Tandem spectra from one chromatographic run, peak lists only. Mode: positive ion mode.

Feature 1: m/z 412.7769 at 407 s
DOMINANT [above 70% of base peak] | 337.2024
MINOR [10-30%] | 338.2043 / 184.0711 / 355.2134
TRACE [below 10%] | 360.2297 / 319.1927 / 163.0166 / 124.9959 / 339.2129 / 147.1173

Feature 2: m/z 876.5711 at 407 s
DOMINANT [above 70% of base peak] | 184.0728 / 808.5875
MAJOR [30-70%] | 146.9809 / 809.5854 / 749.4965
MINOR [10-30%] | 625.5182 / 750.4995 / 603.5258 / 750.5464 / 810.5817

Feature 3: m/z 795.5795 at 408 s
DOMINANT [above 70% of base peak] | 184.0738
MINOR [10-30%] | 146.9835 / 749.5163 / 782.5619
TRACE [below 10%] | 786.5994 / 185.0754 / 783.5810 / 723.4939 / 625.5021 / 787.5838

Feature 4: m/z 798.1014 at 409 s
DOMINANT [above 70% of base peak] | 184.0733
MINOR [10-30%] | 146.9817
TRACE [below 10%] | 782.5643 / 185.0767 / 749.5071 / 786.6047 / 625.5075 / 750.5218 / 723.5001 / 787.5988

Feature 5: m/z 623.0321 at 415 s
DOMINANT [above 70% of base peak] | 540.0066 / 623.0291
MAJOR [30-70%] | 477.9869
MINOR [10-30%] | 455.9871 / 558.0132 / 393.9749 / 413.9735 / 331.9510 / 475.9964 / 415.9666

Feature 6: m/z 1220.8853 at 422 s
DOMINANT [above 70% of base peak] | 808.5825
MAJOR [30-70%] | 809.5867
MINOR [10-30%] | 749.5079 / 810.5907 / 782.5655
TRACE [below 10%] | 184.0761 / 750.5107 / 146.9806 / 625.5264 / 809.4524

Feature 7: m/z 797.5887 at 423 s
DOMINANT [above 70% of base peak] | 184.0727
MINOR [10-30%] | 146.9809 / 749.5065
TRACE [below 10%] | 782.5626 / 625.5038 / 786.6008 / 786.5825 / 185.0758 / 783.5799 / 749.4496

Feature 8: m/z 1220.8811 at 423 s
DOMINANT [above 70% of base peak] | 808.5832
MAJOR [30-70%] | 809.5869
MINOR [10-30%] | 625.5159 / 782.5785 / 749.5168 / 184.0711 / 749.4882 / 810.5751
TRACE [below 10%] | 783.5669 / 750.5097

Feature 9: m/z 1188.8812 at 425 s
DOMINANT [above 70% of base peak] | 808.5717
MAJOR [30-70%] | 809.5805 / 782.5667 / 184.0712
MINOR [10-30%] | 783.5686 / 786.5753 / 810.5754 / 787.5907 / 723.4986
TRACE [below 10%] | 806.5606

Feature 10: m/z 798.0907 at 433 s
DOMINANT [above 70% of base peak] | 184.0730
MINOR [10-30%] | 146.9803 / 782.5699
TRACE [below 10%] | 749.5110 / 786.5978 / 625.5139 / 787.6126 / 783.5719 / 723.4957 / 185.0732

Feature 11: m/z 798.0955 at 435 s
DOMINANT [above 70% of base peak] | 184.0723
MINOR [10-30%] | 146.9809
TRACE [below 10%] | 782.5672 / 749.5029 / 185.0765 / 786.5939 / 787.6017 / 750.5080 / 625.5195 / 723.4999

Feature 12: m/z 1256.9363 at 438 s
DOMINANT [above 70% of base peak] | 808.5850
MAJOR [30-70%] | 809.5891
MINOR [10-30%] | 749.5140 / 810.5902
TRACE [below 10%] | 750.5231 / 625.5126 / 184.0758 / 810.5043 / 782.5715 / 626.5100

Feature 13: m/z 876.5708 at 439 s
DOMINANT [above 70% of base peak] | 184.0742 / 808.5818 / 146.9820
MAJOR [30-70%] | 625.5133 / 749.4948 / 809.5811
MINOR [10-30%] | 750.5065 / 603.5433 / 626.4882 / 626.5258

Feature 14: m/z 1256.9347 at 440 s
DOMINANT [above 70% of base peak] | 808.5870
MAJOR [30-70%] | 809.5866
MINOR [10-30%] | 808.4949 / 749.4984 / 782.5518 / 810.5814
TRACE [below 10%] | 811.5966 / 625.5136 / 750.5142 / 184.0747

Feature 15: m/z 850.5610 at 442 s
DOMINANT [above 70% of base peak] | 184.0735
MINOR [10-30%] | 782.5702 / 146.9786
TRACE [below 10%] | 783.5665 / 599.5019 / 723.4786 / 724.4983 / 185.0689 / 186.0825 / 577.5169

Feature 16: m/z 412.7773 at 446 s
DOMINANT [above 70% of base peak] | 337.2028
MINOR [10-30%] | 338.1998 / 184.0727 / 355.2178 / 163.0120 / 319.1965
TRACE [below 10%] | 356.2028 / 359.2351 / 135.1138 / 181.0235

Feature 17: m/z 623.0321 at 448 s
DOMINANT [above 70% of base peak] | 623.0306 / 540.0061
MAJOR [30-70%] | 477.9910 / 558.0132 / 455.9898
MINOR [10-30%] | 475.9954 / 413.9774 / 184.0721 / 393.9742 / 541.0083

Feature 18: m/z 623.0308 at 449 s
DOMINANT [above 70% of base peak] | 540.0042 / 623.0324
MAJOR [30-70%] | 477.9882
MINOR [10-30%] | 393.9732 / 558.0170 / 455.9904 / 475.9879 / 415.9757 / 413.9721 / 541.0126

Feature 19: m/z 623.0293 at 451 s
DOMINANT [above 70% of base peak] | 540.0051 / 623.0314
MAJOR [30-70%] | 477.9877 / 558.0138
MINOR [10-30%] | 393.9728 / 475.9965 / 455.9849 / 331.9575 / 415.9637 / 289.9410

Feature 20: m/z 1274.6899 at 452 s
DOMINANT [above 70% of base peak] | 808.5864
MAJOR [30-70%] | 809.5908
MINOR [10-30%] | 749.5179 / 810.5912 / 146.9843 / 184.0718
TRACE [below 10%] | 625.5074 / 750.5081 / 751.5221 / 782.5532

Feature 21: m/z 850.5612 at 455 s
DOMINANT [above 70% of base peak] | 184.0736
MINOR [10-30%] | 146.9814 / 723.4855 / 782.5726 / 599.4879 / 185.0763 / 782.5227
TRACE [below 10%] | 600.5043 / 724.5023 / 783.5567

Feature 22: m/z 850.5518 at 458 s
DOMINANT [above 70% of base peak] | 184.0727
MINOR [10-30%] | 146.9826 / 782.5696 / 599.5016 / 783.5687
TRACE [below 10%] | 723.5022 / 723.4645 / 669.4908 / 185.0656 / 724.5099

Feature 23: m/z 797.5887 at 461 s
DOMINANT [above 70% of base peak] | 184.0731
MINOR [10-30%] | 146.9821 / 786.6014
TRACE [below 10%] | 782.5642 / 625.5150 / 749.5109 / 750.5089 / 787.6021 / 783.5752 / 185.0744

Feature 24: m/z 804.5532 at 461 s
DOMINANT [above 70% of base peak] | 146.9814 / 625.5159 / 184.0732
MAJOR [30-70%] | 749.5094 / 603.5308
MINOR [10-30%] | 621.4883 / 745.4804 / 626.5197
TRACE [below 10%] | 622.4874 / 804.5482

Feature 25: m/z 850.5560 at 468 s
DOMINANT [above 70% of base peak] | 184.0723
MINOR [10-30%] | 146.9800 / 782.5663
TRACE [below 10%] | 723.4949 / 185.0773 / 599.4902 / 783.5679 / 600.4944 / 184.0113

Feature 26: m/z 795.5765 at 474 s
DOMINANT [above 70% of base peak] | 184.0729
MINOR [10-30%] | 782.5668 / 146.9818 / 749.5082
TRACE [below 10%] | 786.5937 / 625.5162 / 783.5739 / 723.4915 / 787.5982 / 185.0766

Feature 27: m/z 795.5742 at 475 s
DOMINANT [above 70% of base peak] | 184.0727
MINOR [10-30%] | 146.9809 / 782.5677 / 786.5999 / 749.5076
TRACE [below 10%] | 625.5131 / 787.5986 / 780.5505 / 783.5644 / 185.0763

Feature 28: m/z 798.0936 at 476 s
DOMINANT [above 70% of base peak] | 184.0730
MINOR [10-30%] | 146.9814
TRACE [below 10%] | 782.5679 / 786.5986 / 749.5076 / 185.0783 / 625.5172 / 783.5641 / 750.5116 / 780.5531

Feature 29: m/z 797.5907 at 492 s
DOMINANT [above 70% of base peak] | 184.0726
MINOR [10-30%] | 146.9817 / 780.5494 / 749.5075 / 782.5649 / 625.5126 / 781.5517
TRACE [below 10%] | 786.6035 / 185.0765 / 721.4750

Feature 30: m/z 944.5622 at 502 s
DOMINANT [above 70% of base peak] | 808.5781
MAJOR [30-70%] | 146.9804 / 809.5943 / 749.5077 / 625.5130
MINOR [10-30%] | 626.5204 / 750.5090 / 184.0741 / 603.5126 / 721.4816

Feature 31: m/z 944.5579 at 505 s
DOMINANT [above 70% of base peak] | 808.5829
MAJOR [30-70%] | 146.9819 / 625.5193 / 809.5887 / 749.5179
MINOR [10-30%] | 750.5075 / 184.0738 / 806.5599 / 810.6036 / 747.4926

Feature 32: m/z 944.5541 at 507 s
DOMINANT [above 70% of base peak] | 808.5867
MAJOR [30-70%] | 146.9823 / 749.5140 / 809.5618
MINOR [10-30%] | 625.5096 / 184.0724 / 750.5123 / 603.5270 / 806.5721 / 810.5823

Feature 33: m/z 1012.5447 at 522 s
DOMINANT [above 70% of base peak] | 808.5826
MAJOR [30-70%] | 809.5859
MINOR [10-30%] | 876.5754 / 806.5571 / 877.5665 / 810.5856 / 808.4498 / 780.5512
TRACE [below 10%] | 146.9803 / 749.4923

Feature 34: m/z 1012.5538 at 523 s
DOMINANT [above 70% of base peak] | 808.5837
MAJOR [30-70%] | 809.5790 / 146.9837
MINOR [10-30%] | 749.5103 / 625.5067 / 184.0739 / 810.5826 / 750.5059 / 751.5247
TRACE [below 10%] | 806.5742

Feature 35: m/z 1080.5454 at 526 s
DOMINANT [above 70% of base peak] | 808.5848
MAJOR [30-70%] | 809.6063 / 809.5798
MINOR [10-30%] | 749.5251 / 184.0765 / 806.5394 / 750.5013 / 780.5516 / 146.9821 / 876.5748

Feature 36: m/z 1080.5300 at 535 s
DOMINANT [above 70% of base peak] | 808.5792
MAJOR [30-70%] | 809.5848
MINOR [10-30%] | 749.5150 / 146.9837 / 749.4807 / 625.5064 / 780.5641 / 810.6025 / 806.5836
TRACE [below 10%] | 750.5142

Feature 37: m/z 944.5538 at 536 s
DOMINANT [above 70% of base peak] | 808.5825 / 146.9819
MAJOR [30-70%] | 809.5823 / 749.5045 / 625.5157
MINOR [10-30%] | 750.5114 / 626.5178 / 810.5904 / 603.5312 / 184.0738

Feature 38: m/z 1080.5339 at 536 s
DOMINANT [above 70% of base peak] | 808.5855
MAJOR [30-70%] | 809.5853
MINOR [10-30%] | 749.5095 / 146.9809 / 810.5981 / 806.5386 / 781.5658 / 750.5021 / 553.3776 / 625.5086

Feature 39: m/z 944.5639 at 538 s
DOMINANT [above 70% of base peak] | 808.5858
MAJOR [30-70%] | 146.9826 / 809.5891 / 749.5056 / 625.5352
MINOR [10-30%] | 626.5207 / 810.5890 / 603.5358 / 625.4724 / 750.4879

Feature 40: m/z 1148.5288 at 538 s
DOMINANT [above 70% of base peak] | 808.5840
MAJOR [30-70%] | 809.5859
MINOR [10-30%] | 749.5048 / 809.5300 / 780.5590 / 184.0738 / 876.5721 / 810.5738 / 146.9827 / 806.5460

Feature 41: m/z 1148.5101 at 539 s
DOMINANT [above 70% of base peak] | 808.5873
MAJOR [30-70%] | 809.5877
MINOR [10-30%] | 780.5410 / 749.5167 / 810.5777 / 876.5614 / 782.5636 / 146.9805 / 808.4876 / 184.0739

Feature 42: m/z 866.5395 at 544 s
DOMINANT [above 70% of base peak] | 146.9804
MAJOR [30-70%] | 808.5867
MINOR [10-30%] | 625.5117 / 809.5851 / 749.5034 / 802.5447 / 750.5140 / 619.4705
TRACE [below 10%] | 603.5468 / 796.5772

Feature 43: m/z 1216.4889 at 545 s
DOMINANT [above 70% of base peak] | 808.5775 / 809.5804
MINOR [10-30%] | 780.5472 / 834.6044 / 749.5007 / 802.5278 / 876.5573 / 806.5555 / 146.9806 / 781.5593

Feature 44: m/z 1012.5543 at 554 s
DOMINANT [above 70% of base peak] | 808.5814
MAJOR [30-70%] | 809.5868 / 749.5083
MINOR [10-30%] | 625.5142 / 146.9811 / 810.5804 / 750.5047
TRACE [below 10%] | 749.4518 / 806.5430 / 780.5293

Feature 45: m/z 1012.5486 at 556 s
DOMINANT [above 70% of base peak] | 808.5806
MAJOR [30-70%] | 809.5831
MINOR [10-30%] | 749.5083 / 146.9804 / 625.5092 / 750.5008 / 808.4916 / 810.5818
TRACE [below 10%] | 226.9495 / 200.9530

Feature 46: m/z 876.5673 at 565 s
DOMINANT [above 70% of base peak] | 146.9801 / 808.5862
MAJOR [30-70%] | 809.5804 / 749.5072 / 625.5153
MINOR [10-30%] | 626.5198 / 603.5346 / 750.5123 / 226.9530 / 806.5596

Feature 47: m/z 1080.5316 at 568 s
DOMINANT [above 70% of base peak] | 808.5840
MAJOR [30-70%] | 809.5827
MINOR [10-30%] | 750.5191 / 226.9412 / 806.5743 / 146.9803 / 749.5261 / 810.5696 / 625.5262 / 626.5223

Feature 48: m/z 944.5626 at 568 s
DOMINANT [above 70% of base peak] | 808.5850 / 146.9805
MAJOR [30-70%] | 809.5846 / 749.5128 / 625.5254 / 626.5168
MINOR [10-30%] | 270.9772 / 226.9542 / 750.5130 / 336.9219

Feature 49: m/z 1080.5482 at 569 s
DOMINANT [above 70% of base peak] | 808.5815
MAJOR [30-70%] | 809.5828
MINOR [10-30%] | 749.5083 / 810.5898 / 750.5117 / 625.5280 / 226.9511 / 625.4800 / 806.5653 / 146.9800

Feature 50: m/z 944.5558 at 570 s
DOMINANT [above 70% of base peak] | 808.5750 / 146.9822
MAJOR [30-70%] | 809.5892 / 749.5151 / 625.5157
MINOR [10-30%] | 750.5088 / 810.5876 / 226.9494 / 603.5320 / 626.5162

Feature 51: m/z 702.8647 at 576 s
DOMINANT [above 70% of base peak] | 226.9524
MAJOR [30-70%] | 184.0720
MINOR [10-30%] | 158.9610
TRACE [below 10%] | 294.9416 / 362.9357 / 430.9001 / 227.9505 / 645.3541 / 362.8398 / 244.9739

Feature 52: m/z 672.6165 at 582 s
DOMINANT [above 70% of base peak] | 672.6202
MAJOR [30-70%] | 200.9515
MINOR [10-30%] | 226.9523
TRACE [below 10%] | 216.9145 / 404.9079 / 158.9639

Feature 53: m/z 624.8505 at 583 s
DOMINANT [above 70% of base peak] | 622.0276
MINOR [10-30%] | 226.9514 / 623.0265 / 216.9193 / 158.9621
TRACE [below 10%] | 558.0172 / 455.9838 / 200.9518 / 340.3575 / 539.9937

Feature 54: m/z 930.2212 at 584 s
DOMINANT [above 70% of base peak] | 930.2253
MAJOR [30-70%] | 146.9824 / 226.9546
MINOR [10-30%] | 808.5765 / 270.9777 / 200.9451 / 625.5165 / 626.8519 / 326.0611 / 749.5103

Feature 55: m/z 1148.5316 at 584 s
DOMINANT [above 70% of base peak] | 808.5754
MAJOR [30-70%] | 809.5791 / 226.9526
MINOR [10-30%] | 146.9824 / 876.5604 / 810.5881 / 749.5137 / 749.4600
TRACE [below 10%] | 780.5491 / 782.5582

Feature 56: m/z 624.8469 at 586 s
DOMINANT [above 70% of base peak] | 622.0288
MINOR [10-30%] | 226.9488 / 623.0318 / 158.9627 / 540.0084 / 216.9231 / 218.9162
TRACE [below 10%] | 311.2968 / 477.9937 / 135.0012

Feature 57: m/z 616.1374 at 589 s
DOMINANT [above 70% of base peak] | 616.1454
MINOR [10-30%] | 287.0132 / 300.0661 / 167.0545 / 216.9211 / 357.0721 / 358.0513 / 240.0969 / 302.0565 / 239.0854

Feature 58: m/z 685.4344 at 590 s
DOMINANT [above 70% of base peak] | 685.4336
TRACE [below 10%] | 226.9503

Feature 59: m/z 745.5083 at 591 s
DOMINANT [above 70% of base peak] | 200.9531
MAJOR [30-70%] | 336.9297 / 184.0753 / 270.9802
MINOR [10-30%] | 135.0027 / 226.9497 / 685.4323 / 158.9646
TRACE [below 10%] | 216.9200 / 604.5563

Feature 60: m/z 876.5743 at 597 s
DOMINANT [above 70% of base peak] | 808.5819
MAJOR [30-70%] | 146.9815 / 749.5157 / 809.5922 / 226.9496 / 625.5052
MINOR [10-30%] | 626.5276 / 336.9278 / 200.9498 / 270.9779

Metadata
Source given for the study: animalia
Acquired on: maXis
Preparation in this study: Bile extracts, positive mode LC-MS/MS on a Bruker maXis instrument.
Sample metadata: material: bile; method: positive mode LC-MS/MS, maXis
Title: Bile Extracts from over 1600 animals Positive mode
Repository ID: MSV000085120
